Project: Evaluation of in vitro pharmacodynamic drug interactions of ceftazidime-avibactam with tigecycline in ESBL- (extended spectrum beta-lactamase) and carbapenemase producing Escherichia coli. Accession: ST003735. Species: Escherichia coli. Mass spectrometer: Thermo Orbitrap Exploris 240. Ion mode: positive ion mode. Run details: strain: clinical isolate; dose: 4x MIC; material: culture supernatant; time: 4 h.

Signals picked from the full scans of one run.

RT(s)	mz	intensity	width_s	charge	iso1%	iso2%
3	90.0548	1.8e6	10	-	-	-
3	133.0316	6.2e5	14	-	-	-
5	72.0806	1.9e6	6	-	-	-
6	132.1017	5.8e6	9	-	-	-
6	86.0963	3.3e6	7	-	-	-
10	104.0705	1.2e6	8	-	-	-
11	86.0963	3.5e6	10	-	-	-
11	150.0581	2.4e6	10	-	-	-
13	72.0806	2.0e6	6	-	-	-
13	90.0548	1.8e6	16	-	-	-
16	120.0806	1.1e6	5	-	-	-
18	60.0443	8.8e5	10	-	-	-
18	130.0860	6.1e5	5	-	-	-
19	147.1126	7.4e5	21	-	-	-
19	133.0316	5.8e5	9	-	-	-
20	86.0963	3.4e6	13	-	-	-
20	120.0806	1.1e6	4	-	-	-
24	150.0581	2.4e6	12	-	-	-
25	132.1017	5.8e6	8	-	-	-
25	118.0861	2.5e6	11	-	-	-
25	132.0653	1.8e6	18	-	-	-
25	120.0806	1.2e6	6	-	-	-
25	104.0705	1.1e6	13	-	-	-
25	130.0497	1.0e6	20	-	-	-
27	147.1126	7.2e5	9	-	-	-
27	74.0599	5.8e5	4	-	-	-
32	104.0704	1.2e6	7	-	-	-
33	72.0806	1.9e6	5	-	-	-
35	133.0316	6.5e5	15	-	-	-
38	132.1017	5.6e6	7	-	-	-
39	72.0806	2.0e6	14	-	-	-
40	132.0653	1.8e6	17	-	-	-
40	60.0443	8.9e5	26	-	-	-
41	708.5104	1.8e6	5	1	52	10
41	130.0497	1.1e6	18	-	-	-
41	654.3310	5.8e5	7	1	37	-
42	628.1939	1.9e6	7	1	41	28
42	371.1010	1.4e6	6	1	22	17
42	702.2124	1.3e6	9	-	-	-
42	554.1754	8.3e5	6	1	51	30
42	685.4343	7.9e5	7	-	-	-
42	530.3471	7.5e5	4	1	32	-
42	778.5155	6.6e5	10	1	45	-
43	485.2894	4.6e6	6	1	31	11
43	502.3159	2.9e6	5	1	33	-
43	482.4047	1.8e6	5	1	27	-
43	526.4308	1.8e6	5	1	26	-
43	570.4568	1.5e6	5	1	32	-
43	350.3262	1.4e6	5	1	19	19
43	438.3786	1.3e6	5	1	25	-
43	228.1956	1.3e6	9	-	-	-
43	614.4829	1.3e6	5	1	33	-
43	658.5089	1.1e6	5	1	32	-
43	468.3891	1.1e6	5	1	27	-
43	556.4413	1.0e6	5	1	31	-
43	424.3630	9.5e5	6	1	29	-
43	226.1800	8.5e5	9	-	-	-
43	618.3475	8.4e5	5	1	33	-
43	600.4674	7.1e5	5	1	49	-
43	554.4619	7.0e5	5	-	-	-
43	406.2434	7.0e5	5	-	-	-
43	702.5349	6.8e5	5	1	38	-
43	510.4359	5.9e5	6	1	30	-
43	644.4934	5.4e5	5	1	41	-
43	598.4880	5.3e5	5	1	47	-
44	338.3414	3.5e6	8	1	23	-
44	418.2433	2.3e6	5	1	19	-
44	318.2400	1.6e6	5	1	23	-
44	333.2996	1.6e6	5	1	26	-
44	512.4152	1.1e6	5	1	28	-
44	504.3232	1.1e6	7	1	30	-
44	394.3525	6.5e5	5	-	-	-
44	475.2968	6.2e5	7	1	36	-
44	558.4204	5.8e5	6	-	-	-
45	680.4791	5.5e6	9	1	44	10
45	280.2632	4.6e6	6	1	22	-
45	536.1648	3.0e6	7	1	42	25
45	432.2377	2.1e6	6	-	-	-
45	776.2308	1.1e6	8	1	57	45
45	703.2129	8.5e5	8	1	64	32
45	610.1831	6.9e5	7	-	-	-
45	500.3787	6.0e5	6	-	-	-
45	263.2367	6.0e5	6	-	-	-
45	308.2217	5.7e5	6	-	-	-
45	270.2425	5.4e5	6	-	-	-
45	850.2493	5.3e5	8	1	66	66
46	294.2424	2.8e6	6	1	16	-
46	268.2269	2.3e6	6	1	14	-
46	312.2530	1.3e6	6	1	15	24
46	292.2269	1.1e6	6	1	26	-
46	314.2687	9.9e5	6	1	18	-
46	279.2315	8.2e5	6	1	20	-
46	252.2320	7.6e5	6	-	-	-
46	336.2505	7.6e5	5	-	-	-
46	310.2373	7.1e5	6	-	-	-
46	442.3369	7.0e5	5	-	-	-
46	334.2348	6.0e5	6	-	-	-
47	387.1928	4.4e6	6	1	19	-
47	298.2737	2.2e6	6	1	24	-
47	313.2483	1.5e6	5	1	20	-
47	298.3464	1.2e6	6	1	22	-
47	316.2842	1.1e6	5	1	13	-
47	472.3014	8.8e5	6	-	-	-
47	338.2662	5.8e5	5	-	-	-
47	494.2831	5.5e5	5	-	-	-
48	299.2325	2.1e6	5	1	15	-
48	333.2171	1.6e6	6	1	26	-
48	347.2325	1.5e6	6	1	26	-
48	341.2067	1.5e6	6	-	-	-
48	309.2268	9.5e5	4	-	-	-
48	373.2329	7.5e5	4	-	-	-
48	200.1643	7.1e5	5	-	-	-
48	278.2475	6.7e5	6	-	-	-
48	418.2696	5.3e5	5	-	-	-
49	340.2227	6.7e6	5	1	18	-
49	370.2697	6.4e6	3	1	23	-
49	359.2173	2.1e6	4	-	-	-
49	380.2540	7.0e5	4	-	-	-
49	342.3726	6.1e5	5	-	-	-
49	315.1910	5.4e5	6	-	-	-
50	356.2541	5.4e6	3	-	-	-
50	453.3067	4.0e6	4	-	-	-
50	305.1856	3.6e6	3	-	-	-
50	368.2539	3.4e6	4	-	-	-
50	354.2384	3.1e6	6	1	21	-
50	325.1755	2.2e6	4	-	-	-
50	261.1595	2.1e6	5	-	-	-
50	690.5057	2.0e6	3	-	-	-
50	358.3675	1.7e6	3	-	-	-
50	331.2008	1.5e6	4	-	-	-
50	181.1334	1.4e6	4	-	-	-
50	402.2380	1.2e6	4	-	-	-
50	301.2118	1.1e6	4	-	-	-
50	420.2493	9.8e5	3	-	-	-
50	489.2704	7.6e5	4	-	-	-
50	352.2228	7.0e5	4	-	-	-
51	489.3065	4.9e6	4	-	-	-
51	213.1595	4.0e6	5	-	-	-
51	392.2540	3.7e6	5	-	-	-
51	158.1173	2.5e6	5	-	-	-
51	558.3275	2.1e6	3	-	-	-
51	452.2766	2.0e6	5	-	-	-
51	505.3011	1.9e6	5	-	-	-
51	552.3746	1.8e6	5	-	-	-
51	423.2598	1.7e6	9	-	-	-
51	228.1785	1.0e6	5	-	-	-
51	358.2332	8.1e5	4	-	-	-
51	386.2282	7.5e5	4	-	-	-
51	287.1962	7.4e5	10	-	-	-
51	228.4169	7.2e5	21	-	-	-
51	417.2164	7.0e5	9	-	-	-
51	425.2755	6.8e5	5	-	-	-
51	414.2597	6.5e5	6	-	-	-
51	381.2144	6.0e5	10	-	-	-
51	344.2273	5.6e5	6	-	-	-
52	245.1282	6.4e6	7	1	17	-
52	257.1857	2.7e6	11	-	-	-
52	324.1915	1.1e6	12	-	-	-
52	388.2075	7.0e5	3	-	-	-
52	454.2655	6.5e5	5	-	-	-
52	460.2635	6.3e5	22	-	-	-
52	472.2842	5.3e5	6	-	-	-
53	369.1653	1.6e6	14	-	-	-
53	429.2703	1.4e6	8	-	-	-
53	489.2369	1.2e6	11	-	-	-
53	511.2866	1.1e6	6	-	-	-
53	553.3331	9.3e5	5	-	-	-
53	553.8006	8.9e5	6	-	-	-
53	612.3339	8.4e5	4	-	-	-
53	303.2137	1.3e6	6	-	-	-
54	376.2551	9.0e5	6	-	-	-
54	397.2442	6.9e5	13	-	-	-
55	118.0861	4.6e6	35	-	-	-
55	497.2713	2.9e6	9	1	26	-
55	191.1541	2.2e6	11	1	14	-
55	374.2283	2.0e6	16	-	-	-
55	479.2624	1.2e6	10	1	26	-
55	440.2498	1.2e6	9	-	-	-
55	261.1267	1.0e6	10	-	-	-
55	527.2818	1.0e6	9	1	26	-
55	586.2862	9.7e5	7	1	40	-
55	291.1700	8.4e5	13	-	-	-
55	403.1498	8.4e5	11	-	-	-
55	179.1541	8.0e5	11	-	-	-
55	243.1490	7.6e5	10	-	-	-
55	431.2497	6.4e5	12	-	-	-
55	166.1134	5.9e5	5	-	-	-
55	571.4169	5.7e5	6	-	-	-
55	433.2423	5.3e5	7	-	-	-
56	332.2177	4.7e6	19	1	16	-
56	415.2547	4.2e6	13	1	22	-
56	227.1388	3.0e6	15	-	-	-
56	463.2886	2.5e6	9	1	25	-
56	411.2599	2.1e6	14	1	23	-
56	213.1232	1.5e6	19	-	-	-
56	371.2285	1.4e6	15	-	-	-
56	364.1838	9.1e5	7	-	-	-
56	380.1579	5.7e5	6	-	-	-
56	519.2534	5.3e5	6	-	-	-
57	270.1922	1.7e6	17	-	-	-
57	355.1496	7.3e5	13	-	-	-
58	86.0963	5.7e6	9	-	-	-
58	150.0581	3.1e6	52	-	-	-
58	376.1863	2.9e6	8	1	24	-
58	255.1701	2.5e6	6	1	11	-
58	584.3280	1.8e6	5	-	-	-
58	261.1229	1.6e6	21	1	22	-
58	259.1650	1.3e6	6	-	-	-
58	340.1864	1.2e6	6	-	-	-
58	360.1585	9.8e5	6	-	-	-
58	321.1806	9.7e5	9	-	-	-
58	328.1865	8.4e5	8	-	-	-
58	169.0970	5.8e5	22	-	-	-
59	485.2601	2.0e6	6	-	-	-
59	479.2971	1.8e6	14	1	31	-
59	178.0683	5.3e5	7	-	-	-
60	227.1752	6.7e6	7	1	12	-
60	366.2360	5.4e6	11	1	20	-
60	683.4692	3.7e6	6	1	32	-
60	382.2099	3.5e6	10	1	16	-
60	199.1803	3.0e6	7	1	13	-
60	376.2227	2.5e6	7	1	26	-
60	318.2020	2.2e6	17	1	18	-
60	471.2447	2.2e6	6	1	29	-
60	709.4825	2.0e6	6	1	40	-
60	364.2203	1.5e6	14	-	-	-
60	346.2606	1.4e6	6	-	-	-
60	385.1967	1.3e6	7	-	-	-
60	247.1109	1.2e6	8	-	-	-
60	412.2228	1.1e6	7	-	-	-
60	151.1228	1.1e6	13	-	-	-
60	225.1232	9.5e5	20	-	-	-
60	201.1232	9.0e5	22	-	-	-
60	183.1490	8.7e5	14	-	-	-
60	675.4640	8.2e5	9	-	-	-
60	211.1075	7.1e5	21	-	-	-
60	345.2512	6.4e5	7	-	-	-
60	443.2496	6.3e5	17	-	-	-
60	343.2356	5.7e5	7	-	-	-
61	669.4535	6.6e6	6	1	38	-
61	588.4322	5.5e6	5	1	34	-
61	181.0970	3.9e6	10	1	10	52
61	199.1075	3.8e6	23	1	9	-
61	289.1543	3.2e6	6	1	18	-
61	586.3803	3.0e6	13	1	33	-
61	489.2736	3.0e6	5	1	29	-
61	360.2126	3.0e6	14	1	17	-
61	657.4539	2.8e6	14	1	52	-
61	330.2384	2.6e6	7	1	26	-
61	461.2731	1.8e6	15	1	24	-
61	780.5216	1.4e6	5	1	34	-
61	693.4511	1.4e6	6	1	37	-
61	754.5059	1.3e6	7	1	44	-
61	185.1647	1.2e6	14	-	-	-
61	505.3015	1.2e6	6	-	-	-
61	316.1288	1.2e6	7	-	-	-
61	380.1942	1.2e6	8	-	-	-
61	588.3421	1.2e6	5	-	-	-
61	766.5058	1.1e6	5	1	50	-
61	707.4666	1.0e6	5	1	39	-
61	511.3318	1.0e6	9	-	-	-
61	183.1126	9.9e5	11	-	-	-
61	295.1108	9.7e5	6	-	-	-
61	445.3018	9.3e5	6	-	-	-
61	408.2491	8.6e5	7	-	-	-
61	558.3279	8.6e5	6	1	30	-
61	622.4167	8.3e5	6	-	-	-
61	756.5224	8.2e5	7	1	54	-
61	477.2468	7.7e5	13	1	28	-
61	572.3105	7.2e5	5	-	-	-
61	337.2231	7.0e5	7	-	-	-
61	620.3645	6.9e5	9	1	55	-
61	169.1333	6.3e5	12	-	-	-
61	210.1348	5.5e5	5	-	-	-
61	586.3263	5.4e5	9	-	-	-
62	659.4695	3.6e6	11	1	38	9
62	655.4380	3.0e6	7	1	43	-
62	394.2333	2.2e6	15	1	28	-
62	572.4010	1.4e6	15	-	-	-
62	532.3099	1.3e6	11	1	38	-
62	171.1490	1.0e6	20	-	-	-
62	515.3267	9.3e5	7	-	-	-
62	449.2731	7.3e5	11	-	-	-
62	302.2071	6.7e5	14	-	-	-
62	246.1826	6.5e5	13	-	-	-
62	548.2838	6.5e5	11	-	-	-
62	173.1283	6.5e5	20	-	-	-
62	268.1290	6.0e5	7	-	-	-
62	659.4330	5.6e5	14	-	-	-
63	166.0860	5.0e6	50	-	-	-
63	643.4380	3.6e6	7	1	35	-
63	199.1439	2.8e6	12	1	9	-
63	560.4010	1.8e6	12	1	40	-
63	681.4513	9.4e5	14	1	48	-
63	665.4202	5.7e5	7	-	-	-
63	187.1075	5.5e5	18	-	-	-
64	326.2071	4.2e6	20	1	18	8
64	314.2071	4.0e6	18	1	17	-
64	350.1741	2.0e6	19	1	17	-
64	338.2046	2.0e6	12	1	23	-
64	350.2046	1.8e6	16	1	17	-
64	631.4382	1.0e6	7	1	28	-
64	245.1792	6.5e5	5	-	-	-
64	641.4223	6.2e5	9	-	-	-
64	414.2345	6.1e5	17	-	-	-
65	366.1786	1.3e6	18	-	-	-
65	378.2133	7.4e5	20	-	-	-
65	172.0967	7.1e5	38	-	-	-
65	242.1861	3.5e6	21	1	14	-
65	336.1915	1.6e6	18	1	22	-
65	120.0806	1.5e6	53	1	10	-
65	354.1786	1.3e6	18	-	-	-
66	360.1915	1.0e6	23	-	-	-
66	544.3698	7.4e5	14	1	30	-
67	90.0548	2.0e6	32	-	-	-
67	263.1424	8.7e5	13	-	-	-
72	155.0813	1.7e6	20	1	8	-
79	594.3970	5.4e5	29	-	-	-
81	150.0581	2.0e6	9	-	-	-
81	226.1549	6.0e5	35	-	-	-
86	333.3342	1.6e6	29	-	-	-
86	354.2383	9.5e5	5	1	21	-
87	147.1126	8.8e5	85	-	-	-
87	341.2068	5.9e5	5	-	-	-
88	340.2227	5.5e6	5	1	17	-
88	370.2697	2.7e6	5	1	19	-
88	297.2169	1.1e6	5	-	-	-
88	252.1474	7.5e5	20	-	-	-
88	362.2046	5.3e5	5	-	-	-
89	327.1911	1.2e6	7	1	15	-
90	301.2119	2.1e6	7	1	18	-
90	359.2173	1.1e6	5	-	-	-
90	603.3954	5.7e5	5	-	-	-
90	381.1992	5.4e5	4	-	-	-
91	332.3308	6.8e6	32	-	-	-
91	154.0861	4.6e6	19	1	10	-
91	304.2996	3.5e6	31	1	24	-
91	398.2282	5.6e5	7	-	-	-
91	181.0970	3.8e6	4	1	10	-
91	356.2541	3.5e6	5	1	16	-
91	325.1755	2.3e6	5	1	18	-
91	195.1126	2.2e6	5	1	13	-
91	365.1857	1.4e6	4	-	-	-
91	467.3223	1.2e6	4	1	23	-
91	313.1544	6.4e5	5	-	-	-
91	239.1488	6.1e5	6	-	-	-
92	368.2541	4.3e6	4	1	22	-
92	144.1018	3.7e6	4	-	-	-
92	331.2013	3.1e6	4	1	16	-
92	287.1963	3.0e6	5	1	14	-
92	357.2018	1.1e6	5	-	-	-
92	112.1119	8.5e5	5	-	-	-
92	386.2647	8.4e5	4	-	-	-
92	335.1963	6.5e5	6	-	-	-
93	261.1231	5.4e6	4	-	-	-
93	192.1018	5.3e6	3	-	-	-
93	213.1233	5.0e6	4	-	-	-
93	191.1542	3.9e6	4	-	-	-
93	243.1702	3.3e6	4	-	-	-
93	130.1589	2.9e6	3	-	-	-
93	202.0862	2.1e6	3	-	-	-
93	311.1599	2.1e6	4	-	-	-
93	165.1385	2.1e6	3	-	-	-
93	323.1422	2.1e6	3	-	-	-
93	273.1807	1.8e6	4	-	-	-
93	294.1810	1.6e6	4	-	-	-
93	312.1915	1.5e6	6	1	16	-
93	359.1599	1.5e6	5	-	-	-
93	453.3070	1.5e6	5	1	38	-
93	363.2276	1.4e6	5	-	-	-
93	321.1806	1.3e6	5	-	-	-
93	181.1334	1.2e6	5	-	-	-
93	372.2489	1.0e6	4	-	-	-
93	343.1860	9.7e5	3	-	-	-
93	397.2118	8.7e5	4	-	-	-
93	195.1225	8.3e5	6	-	-	-
93	339.1700	8.3e5	4	-	-	-
93	402.2387	7.3e5	5	-	-	-
93	349.2119	7.1e5	5	-	-	-
93	179.1541	7.0e5	3	-	-	-
93	384.2491	6.8e5	5	-	-	-
93	614.4115	6.6e5	7	-	-	-
93	362.2071	6.3e5	3	-	-	-
93	285.1443	6.0e5	3	-	-	-
93	393.2018	5.7e5	4	-	-	-
93	391.1865	5.4e5	3	-	-	-
94	178.0684	5.7e6	4	-	-	-
94	275.1423	5.3e6	4	-	-	-
94	370.2335	1.3e6	4	-	-	-
94	167.0814	1.0e6	4	-	-	-
94	187.1228	9.8e5	3	-	-	-
94	251.1753	8.4e5	3	-	-	-
94	288.2894	7.9e5	3	-	-	-
94	167.1177	6.9e5	5	-	-	-
94	148.1120	6.5e5	4	-	-	-
94	392.2156	6.3e5	4	-	-	-
95	163.1229	1.5e6	10	-	-	-
95	230.2477	6.6e5	6	-	-	-
96	243.1491	2.2e6	6	1	18	-
96	246.2426	1.7e6	5	-	-	-
